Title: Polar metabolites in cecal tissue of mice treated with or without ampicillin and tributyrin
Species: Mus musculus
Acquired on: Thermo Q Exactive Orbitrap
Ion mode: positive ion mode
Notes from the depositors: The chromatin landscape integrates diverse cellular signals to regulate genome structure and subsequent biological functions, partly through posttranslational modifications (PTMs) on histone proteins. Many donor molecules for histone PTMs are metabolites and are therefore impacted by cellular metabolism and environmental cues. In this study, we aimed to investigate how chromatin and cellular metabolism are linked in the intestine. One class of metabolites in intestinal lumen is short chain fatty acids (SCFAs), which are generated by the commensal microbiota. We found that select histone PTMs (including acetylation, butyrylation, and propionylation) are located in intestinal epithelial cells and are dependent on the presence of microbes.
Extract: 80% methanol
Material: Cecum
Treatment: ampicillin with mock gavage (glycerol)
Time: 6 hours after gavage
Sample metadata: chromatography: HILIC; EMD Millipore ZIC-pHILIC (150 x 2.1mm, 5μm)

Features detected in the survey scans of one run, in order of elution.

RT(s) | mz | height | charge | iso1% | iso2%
164 | 209.138 | 2.3e5 | - | - | -
164 | 313.237 | 1.4e5 | 1 | 23 | -
164 | 74.060 | 1.3e5 | - | - | -
164 | 188.164 | 1.2e5 | - | - | -
164 | 243.207 | 1.1e5 | - | - | -
164 | 127.075 | 5.9e4 | - | - | -
164 | 370.258 | 5.9e4 | - | - | -
164 | 286.147 | 5.9e4 | - | - | -
164 | 244.154 | 5.6e4 | - | - | -
164 | 171.138 | 4.8e4 | - | - | -
164 | 313.176 | 4.5e4 | - | - | -
164 | 233.149 | 4.5e4 | - | - | -
164 | 166.097 | 4.5e4 | - | - | -
164 | 311.222 | 4.4e4 | - | - | -
164 | 480.404 | 4.1e5 | - | - | -
164 | 462.291 | 4.0e5 | - | - | -
164 | 538.351 | 3.7e5 | - | - | -
164 | 482.420 | 3.1e5 | - | - | -
164 | 717.589 | 2.8e5 | - | - | -
164 | 550.350 | 2.6e5 | - | - | -
164 | 506.317 | 2.0e5 | - | - | -
164 | 548.335 | 1.7e5 | - | - | -
164 | 829.681 | 1.5e5 | - | - | -
164 | 638.436 | 1.4e5 | - | - | -
164 | 816.573 | 1.1e5 | - | - | -
164 | 531.273 | 8.9e4 | - | - | -
166 | 100.076 | 5.5e5 | - | - | -
166 | 134.063 | 2.3e5 | - | - | -
166 | 199.108 | 1.6e5 | - | - | -
166 | 72.973 | 1.5e5 | - | - | -
166 | 246.243 | 1.4e5 | - | - | -
166 | 144.102 | 1.3e5 | - | - | -
166 | 222.076 | 1.1e5 | - | - | -
166 | 167.107 | 1.0e5 | - | - | -
166 | 189.112 | 8.9e4 | - | - | -
166 | 101.071 | 7.0e4 | - | - | -
166 | 207.123 | 6.8e4 | - | - | -
166 | 189.148 | 6.6e4 | - | - | -
166 | 210.087 | 6.5e4 | - | - | -
166 | 287.233 | 5.9e4 | - | - | -
166 | 175.096 | 5.8e4 | - | - | -
166 | 163.097 | 5.6e4 | - | - | -
166 | 64.016 | 5.1e4 | - | - | -
166 | 337.237 | 5.0e4 | - | - | -
166 | 249.134 | 4.4e4 | - | - | -
166 | 474.358 | 4.4e5 | 1 | 45 | -
166 | 594.376 | 4.2e5 | - | - | -
166 | 476.374 | 3.0e5 | - | - | -
166 | 736.374 | 2.9e5 | - | - | -
166 | 466.389 | 2.4e5 | - | - | -
166 | 464.373 | 2.4e5 | - | - | -
166 | 592.434 | 2.0e5 | - | - | -
166 | 554.287 | 1.6e5 | - | - | -
167 | 382.143 | 4.7e5 | 1 | 13 | -
167 | 196.097 | 2.6e5 | - | - | -
167 | 204.105 | 2.4e5 | - | - | -
167 | 300.290 | 1.9e5 | - | - | -
167 | 139.112 | 1.8e5 | - | - | -
167 | 397.179 | 1.1e5 | - | - | -
167 | 418.265 | 1.0e5 | - | - | -
167 | 225.133 | 8.8e4 | - | - | -
167 | 272.222 | 8.1e4 | - | - | -
167 | 331.259 | 8.1e4 | - | - | -
167 | 185.117 | 7.3e4 | - | - | -
167 | 118.122 | 7.3e4 | - | - | -
167 | 258.116 | 6.9e4 | - | - | -
167 | 83.049 | 5.4e4 | - | - | -
167 | 125.107 | 4.8e4 | - | - | -
168 | 722.588 | 6.1e5 | - | - | -
168 | 606.448 | 6.1e5 | 1 | 41 | -
168 | 440.373 | 5.8e5 | - | - | -
168 | 592.469 | 5.4e5 | - | - | -
168 | 508.303 | 5.2e5 | - | - | -
168 | 598.431 | 4.1e5 | - | - | -
168 | 677.551 | 1.5e5 | - | - | -
168 | 588.358 | 1.2e5 | - | - | -
169 | 331.205 | 4.3e5 | 1 | 18 | -
169 | 173.129 | 2.8e5 | - | - | -
169 | 414.358 | 2.4e5 | - | - | -
169 | 374.239 | 2.1e5 | - | - | -
169 | 262.238 | 1.5e5 | - | - | -
169 | 296.170 | 1.4e5 | - | - | -
169 | 272.259 | 1.2e5 | - | - | -
169 | 174.149 | 1.1e5 | - | - | -
169 | 238.165 | 8.2e4 | - | - | -
169 | 209.102 | 6.5e4 | - | - | -
169 | 126.034 | 5.4e4 | - | - | -
169 | 609.468 | 4.7e5 | - | - | -
169 | 570.356 | 4.5e5 | - | - | -
171 | 396.311 | 5.9e5 | 1 | 27 | -
171 | 177.112 | 4.3e5 | - | - | -
171 | 353.232 | 3.2e5 | 1 | 23 | -
171 | 386.326 | 3.0e5 | - | - | -
171 | 72.974 | 2.9e5 | - | - | -
171 | 321.227 | 2.8e5 | - | - | -
171 | 199.149 | 2.8e5 | - | - | -
171 | 107.070 | 2.8e5 | - | - | -
171 | 422.326 | 2.3e5 | - | - | -
171 | 330.212 | 2.1e5 | - | - | -
171 | 122.027 | 2.0e5 | - | - | -
171 | 371.327 | 2.0e5 | - | - | -
171 | 313.186 | 1.7e5 | - | - | -
171 | 87.044 | 1.7e5 | - | - | -
171 | 172.097 | 1.6e5 | - | - | -
171 | 245.186 | 1.4e5 | - | - | -
171 | 301.285 | 1.3e5 | - | - | -
171 | 414.322 | 1.2e5 | - | - | -
171 | 335.212 | 1.2e5 | - | - | -
171 | 279.144 | 1.1e5 | - | - | -
171 | 238.253 | 1.1e5 | - | - | -
171 | 226.128 | 1.0e5 | - | - | -
171 | 253.128 | 9.9e4 | - | - | -
171 | 399.358 | 9.5e4 | - | - | -
171 | 276.127 | 8.2e4 | - | - | -
171 | 85.027 | 7.4e4 | - | - | -
171 | 264.269 | 6.7e4 | - | - | -
171 | 208.133 | 6.6e4 | - | - | -
171 | 288.181 | 6.3e4 | - | - | -
171 | 138.091 | 6.3e4 | - | - | -
171 | 340.197 | 6.3e4 | - | - | -
171 | 267.145 | 6.2e4 | - | - | -
171 | 293.161 | 6.2e4 | - | - | -
171 | 266.284 | 6.0e4 | - | - | -
171 | 357.212 | 5.7e4 | - | - | -
171 | 270.134 | 5.5e4 | - | - | -
171 | 346.259 | 4.9e4 | - | - | -
171 | 210.112 | 4.7e4 | - | - | -
171 | 504.309 | 6.1e5 | - | - | -
171 | 516.299 | 5.4e5 | - | - | -
171 | 603.292 | 4.3e5 | - | - | -
171 | 446.260 | 4.2e5 | - | - | -
171 | 564.300 | 4.1e5 | - | - | -
171 | 468.368 | 4.0e5 | - | - | -
171 | 621.304 | 3.9e5 | - | - | -
171 | 679.511 | 3.4e5 | - | - | -
171 | 536.371 | 3.4e5 | - | - | -
171 | 453.344 | 3.3e5 | - | - | -
171 | 594.448 | 3.2e5 | - | - | -
171 | 490.286 | 3.2e5 | - | - | -
171 | 471.281 | 3.0e5 | - | - | -
171 | 452.313 | 3.0e5 | - | - | -
171 | 573.303 | 3.0e5 | - | - | -
171 | 572.370 | 2.9e5 | - | - | -
171 | 555.291 | 2.1e5 | - | - | -
171 | 605.439 | 1.6e5 | - | - | -
173 | 218.085 | 5.5e5 | - | - | -
173 | 343.296 | 5.0e5 | - | - | -
173 | 206.139 | 4.5e5 | - | - | -
173 | 288.217 | 4.1e5 | - | - | -
173 | 124.087 | 4.0e5 | - | - | -
173 | 326.378 | 3.8e5 | 1 | 19 | -
173 | 316.248 | 3.3e5 | - | - | -
173 | 247.167 | 3.2e5 | - | - | -
173 | 236.095 | 3.0e5 | - | - | -
173 | 208.154 | 3.0e5 | - | - | -
173 | 314.181 | 2.9e5 | - | - | -
173 | 230.175 | 2.8e5 | - | - | -
173 | 368.280 | 2.7e5 | - | - | -
173 | 216.159 | 2.6e5 | - | - | -
173 | 299.149 | 2.6e5 | - | - | -
173 | 227.175 | 2.5e5 | - | - | -
173 | 198.149 | 2.5e5 | - | - | -
173 | 222.092 | 2.4e5 | - | - | -
173 | 222.053 | 2.3e5 | - | - | -
173 | 416.337 | 2.2e5 | - | - | -
173 | 302.196 | 2.2e5 | - | - | -
173 | 212.164 | 2.0e5 | - | - | -
173 | 314.232 | 2.0e5 | - | - | -
173 | 235.118 | 2.0e5 | - | - | -
173 | 192.069 | 1.8e5 | - | - | -
173 | 231.170 | 1.8e5 | - | - | -
173 | 360.362 | 1.8e5 | - | - | -
173 | 342.264 | 1.7e5 | - | - | -
173 | 423.362 | 1.7e5 | - | - | -
173 | 160.043 | 1.7e5 | - | - | -
173 | 324.137 | 1.7e5 | - | - | -
173 | 362.254 | 1.6e5 | - | - | -
173 | 148.097 | 1.5e5 | - | - | -
173 | 269.160 | 1.5e5 | - | - | -
173 | 249.170 | 1.4e5 | - | - | -
173 | 252.144 | 1.4e5 | - | - | -
173 | 353.174 | 1.3e5 | - | - | -
173 | 174.112 | 1.2e5 | - | - | -
173 | 141.102 | 1.2e5 | - | - | -
173 | 220.100 | 1.2e5 | - | - | -
173 | 228.123 | 1.2e5 | - | - | -
173 | 358.295 | 1.1e5 | - | - | -
173 | 266.196 | 1.0e5 | - | - | -
173 | 263.149 | 1.0e5 | - | - | -
173 | 213.123 | 9.9e4 | - | - | -
173 | 133.076 | 9.7e4 | - | - | -
173 | 184.133 | 9.6e4 | - | - | -
173 | 160.133 | 9.2e4 | - | - | -
173 | 286.201 | 9.0e4 | - | - | -
173 | 234.134 | 8.9e4 | - | - | -
173 | 155.118 | 8.9e4 | - | - | -
173 | 388.305 | 8.6e4 | - | - | -
173 | 306.181 | 8.2e4 | - | - | -
173 | 317.189 | 8.0e4 | - | - | -
173 | 85.028 | 7.7e4 | - | - | -
